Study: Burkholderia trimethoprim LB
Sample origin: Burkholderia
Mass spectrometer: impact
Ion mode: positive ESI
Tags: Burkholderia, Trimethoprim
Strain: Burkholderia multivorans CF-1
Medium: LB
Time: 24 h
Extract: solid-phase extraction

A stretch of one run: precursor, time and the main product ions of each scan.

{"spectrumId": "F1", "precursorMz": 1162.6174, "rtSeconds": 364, "mz": [360.192, 624.247, 894.462, 894.963, 895.465, 895.966, 896.469, 1162.615], "abundance": [4, 3, 100, 93, 53, 21, 6, 65]}

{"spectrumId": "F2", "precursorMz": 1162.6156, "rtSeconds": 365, "mz": [360.192, 602.263, 624.247, 625.252, 894.462, 894.964, 895.464, 895.967, 896.469, 1160.551, 1162.614], "abundance": [4, 3, 5, 3, 100, 94, 51, 19, 5, 2, 65]}

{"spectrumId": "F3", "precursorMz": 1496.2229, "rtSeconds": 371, "mz": [894.463, 894.964, 895.465, 895.967, 896.471, 896.972, 1195.089, 1195.591, 1196.095, 1196.597, 1197.097, 1496.221], "abundance": [98, 100, 55, 22, 6, 2, 27, 33, 23, 14, 4, 67]}

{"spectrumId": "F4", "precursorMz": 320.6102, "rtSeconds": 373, "mz": [70.065, 104.054, 154.017, 160.051, 178.061, 206.056, 273.135], "abundance": [100, 37, 37, 61, 52, 32, 92]}

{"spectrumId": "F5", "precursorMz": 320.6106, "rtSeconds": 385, "mz": [70.065, 84.045, 116.072, 154.018, 160.052, 172.029, 178.061, 205.073, 265.093, 273.134], "abundance": [100, 43, 70, 53, 59, 59, 68, 43, 43, 60]}

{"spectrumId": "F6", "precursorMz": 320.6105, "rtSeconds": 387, "mz": [70.065, 84.045, 154.019, 160.051, 178.061, 205.073, 273.135], "abundance": [46, 32, 31, 53, 83, 31, 100]}

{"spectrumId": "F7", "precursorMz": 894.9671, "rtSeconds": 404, "mz": [326.212, 360.191, 872.449, 872.947, 894.964], "abundance": [2, 2, 3, 3, 100]}

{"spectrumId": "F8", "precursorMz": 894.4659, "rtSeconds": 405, "mz": [872.448, 873.452, 894.462], "abundance": [3, 3, 100]}

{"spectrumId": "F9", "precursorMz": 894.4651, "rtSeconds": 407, "mz": [872.451, 872.949, 894.463], "abundance": [3, 3, 100]}

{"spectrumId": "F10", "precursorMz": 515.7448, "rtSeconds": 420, "mz": [70.066, 116.071, 246.172, 266.117, 268.152, 269.155, 338.151, 393.163, 393.666, 394.166, 402.169, 515.744], "abundance": [17, 13, 8, 5, 39, 26, 8, 100, 43, 12, 12, 10]}

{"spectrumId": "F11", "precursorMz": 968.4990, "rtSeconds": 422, "mz": [945.981, 946.485, 968.496], "abundance": [2, 2, 100]}

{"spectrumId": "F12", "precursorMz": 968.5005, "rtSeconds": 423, "mz": [945.985, 946.486, 946.983, 959.488, 968.497], "abundance": [2, 2, 1, 1, 100]}

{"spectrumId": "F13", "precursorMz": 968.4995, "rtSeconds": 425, "mz": [649.295, 945.982, 946.482, 946.988, 968.495], "abundance": [1, 1, 2, 1, 100]}

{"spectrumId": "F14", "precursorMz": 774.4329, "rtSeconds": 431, "mz": [70.066, 227.118, 228.122, 229.155, 230.158, 255.114, 256.117, 283.108, 284.112, 380.159, 401.160, 493.243, 511.256, 512.256, 529.278, 531.280], "abundance": [4, 23, 5, 23, 3, 100, 17, 42, 8, 10, 4, 4, 35, 9, 6, 4]}

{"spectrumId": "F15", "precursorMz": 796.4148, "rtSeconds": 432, "mz": [70.065, 251.137, 305.089, 438.164, 533.238, 534.240, 551.247, 552.250], "abundance": [4, 14, 5, 10, 16, 8, 100, 26]}

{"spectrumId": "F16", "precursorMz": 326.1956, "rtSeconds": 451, "mz": [70.065, 116.071, 143.081, 158.092, 175.120, 326.194], "abundance": [4, 11, 5, 7, 5, 100]}

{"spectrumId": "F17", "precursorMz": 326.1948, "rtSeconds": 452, "mz": [116.070, 143.082, 158.093, 175.118, 326.193], "abundance": [5, 4, 3, 3, 100]}

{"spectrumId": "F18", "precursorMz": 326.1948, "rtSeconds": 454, "mz": [70.065, 82.065, 116.072, 143.081, 158.094, 326.194], "abundance": [3, 3, 6, 6, 4, 100]}

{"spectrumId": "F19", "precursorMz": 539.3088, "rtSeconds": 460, "mz": [70.065, 116.071, 134.080, 152.093, 266.212, 277.112, 294.166, 346.204, 539.306], "abundance": [8, 5, 6, 7, 9, 11, 8, 7, 100]}

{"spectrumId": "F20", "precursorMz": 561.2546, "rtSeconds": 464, "mz": [70.065, 116.071, 294.168, 561.251], "abundance": [5, 4, 100, 12]}

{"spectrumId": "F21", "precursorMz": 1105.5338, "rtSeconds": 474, "mz": [553.289, 1105.532], "abundance": [2, 100]}

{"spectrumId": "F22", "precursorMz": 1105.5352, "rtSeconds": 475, "mz": [1105.531], "abundance": [100]}

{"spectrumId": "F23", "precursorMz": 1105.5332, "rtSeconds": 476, "mz": [1105.529], "abundance": [100]}

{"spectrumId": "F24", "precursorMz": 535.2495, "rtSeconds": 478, "mz": [70.066, 212.062, 213.070, 214.072, 235.119, 535.245], "abundance": [5, 10, 100, 14, 8, 25]}

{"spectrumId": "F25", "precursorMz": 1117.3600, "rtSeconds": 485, "mz": [570.173, 571.176, 572.172, 573.171, 1117.354], "abundance": [100, 25, 13, 2, 4]}

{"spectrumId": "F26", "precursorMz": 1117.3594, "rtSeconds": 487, "mz": [570.172, 571.176, 572.170, 1117.356], "abundance": [100, 26, 13, 4]}

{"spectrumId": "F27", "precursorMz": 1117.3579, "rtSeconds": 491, "mz": [570.173, 571.176, 572.171, 1117.355], "abundance": [100, 26, 14, 5]}

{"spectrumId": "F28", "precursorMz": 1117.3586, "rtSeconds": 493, "mz": [570.173, 571.177, 572.171, 573.175, 1117.354], "abundance": [100, 25, 13, 2, 5]}

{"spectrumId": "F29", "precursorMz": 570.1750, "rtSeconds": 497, "mz": [116.070, 570.173], "abundance": [5, 100]}

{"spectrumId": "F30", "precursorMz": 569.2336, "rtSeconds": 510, "mz": [70.065, 77.005, 86.059, 115.087, 116.070, 118.033, 130.032, 147.058, 259.075, 291.046, 292.052, 439.167, 440.171, 551.218, 552.221], "abundance": [7, 5, 16, 12, 6, 23, 8, 60, 8, 70, 15, 100, 24, 20, 10]}

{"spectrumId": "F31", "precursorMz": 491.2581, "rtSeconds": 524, "mz": [70.065, 168.071, 169.079, 170.082, 491.256], "abundance": [5, 10, 100, 12, 32]}

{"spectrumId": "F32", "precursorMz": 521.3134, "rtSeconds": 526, "mz": [70.065, 77.039, 105.034, 106.037, 110.072, 135.117, 138.066, 153.127, 162.103, 166.061, 207.124, 217.107, 235.119, 236.122, 281.082, 314.065, 331.065, 346.088, 396.268, 521.311], "abundance": [3, 3, 53, 3, 16, 2, 2, 2, 4, 3, 6, 3, 87, 11, 3, 3, 3, 6, 2, 100]}

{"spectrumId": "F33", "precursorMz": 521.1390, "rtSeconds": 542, "mz": [105.034, 110.071, 235.119, 256.077, 281.083, 282.087, 286.072, 314.064, 315.068, 318.093, 330.058, 331.066, 332.071, 346.090, 347.094, 521.137], "abundance": [20, 5, 36, 5, 36, 8, 5, 55, 15, 5, 10, 41, 12, 69, 18, 100]}

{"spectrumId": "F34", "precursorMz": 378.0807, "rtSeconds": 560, "mz": [249.069, 261.061, 267.080, 268.088, 272.053, 273.056, 293.096, 300.049, 317.051, 360.068, 361.072, 361.195, 378.080], "abundance": [8, 9, 18, 10, 100, 18, 7, 25, 37, 30, 6, 10, 90]}

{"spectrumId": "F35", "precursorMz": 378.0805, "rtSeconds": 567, "mz": [125.071, 126.056, 208.145, 209.129, 210.132, 218.129, 219.114, 261.062, 272.053, 273.057, 275.175, 276.179, 292.202, 293.189, 294.191, 300.048, 302.187, 303.190, 317.052, 360.069, 376.259, 378.079], "abundance": [4, 3, 6, 14, 3, 8, 3, 2, 19, 4, 8, 2, 16, 9, 3, 5, 11, 5, 6, 5, 100, 18]}

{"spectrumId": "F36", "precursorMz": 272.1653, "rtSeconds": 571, "mz": [118.066, 144.081, 172.076, 173.084, 174.089, 184.075, 198.091, 212.107, 226.125, 272.164], "abundance": [5, 8, 15, 11, 5, 8, 14, 6, 6, 100]}

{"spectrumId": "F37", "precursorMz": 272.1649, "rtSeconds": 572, "mz": [130.064, 144.081, 172.077, 173.083, 184.075, 198.092, 212.107, 226.122, 272.164], "abundance": [5, 7, 9, 7, 5, 16, 8, 5, 100]}

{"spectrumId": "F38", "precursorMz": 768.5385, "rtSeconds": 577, "mz": [376.260, 377.263, 393.286, 394.286, 398.242], "abundance": [46, 10, 16, 5, 100]}

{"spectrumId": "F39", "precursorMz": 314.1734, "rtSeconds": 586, "mz": [188.069, 314.172], "abundance": [5, 100]}

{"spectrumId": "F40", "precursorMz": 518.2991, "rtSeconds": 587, "mz": [120.082, 167.056, 218.190, 219.194, 518.296], "abundance": [16, 5, 100, 17, 49]}
